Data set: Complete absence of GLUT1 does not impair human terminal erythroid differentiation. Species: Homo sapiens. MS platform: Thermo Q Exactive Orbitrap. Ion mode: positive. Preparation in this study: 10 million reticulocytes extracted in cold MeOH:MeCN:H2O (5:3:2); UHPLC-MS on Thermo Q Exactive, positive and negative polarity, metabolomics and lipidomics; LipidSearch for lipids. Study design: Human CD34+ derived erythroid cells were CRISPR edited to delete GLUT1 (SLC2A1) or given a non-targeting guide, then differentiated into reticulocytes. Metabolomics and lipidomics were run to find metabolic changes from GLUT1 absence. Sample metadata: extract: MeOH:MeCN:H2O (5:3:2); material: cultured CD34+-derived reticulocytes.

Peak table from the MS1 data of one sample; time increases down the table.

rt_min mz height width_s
1.24 163.075 8.6e3 25
1.24 208.982 8.0e3 8
1.24 135.003 7.9e3 8
1.24 630.192 7.8e3 5
1.25 154.967 5.5e4 57
1.25 472.000 6.9e3 5
1.26 120.024 6.0e4 50
1.26 161.003 1.5e4 42
1.26 183.138 8.4e3 12
1.26 480.157 7.7e3 5
1.26 119.086 7.1e3 4
1.27 130.008 9.5e4 52
1.27 126.972 6.5e4 55
1.27 114.972 3.6e4 57
1.27 143.040 3.0e4 47
1.27 536.165 2.5e4 55
1.27 376.615 2.2e4 6
1.27 554.176 1.9e4 55
1.27 148.018 1.6e4 30
1.27 98.956 1.3e4 44
1.27 163.998 1.3e4 31
1.27 423.162 1.2e4 4
1.27 629.195 1.1e4 35
1.27 186.112 9.8e3 10
1.27 183.989 7.5e3 4
1.27 596.136 7.3e3 9
1.28 84.960 6.7e4 55
1.28 88.024 4.4e4 48
1.28 110.522 1.2e4 16
1.28 313.273 8.1e3 3
1.28 72.029 1.5e4 48
1.28 88.113 8.9e3 15
1.28 97.992 8.1e3 7
1.29 101.060 1.2e5 14
1.29 422.159 5.9e4 8
1.29 167.977 4.9e4 42
1.29 159.006 1.6e4 41
1.29 167.013 1.4e4 48
1.29 164.995 1.1e4 35
1.29 184.145 1.1e4 38
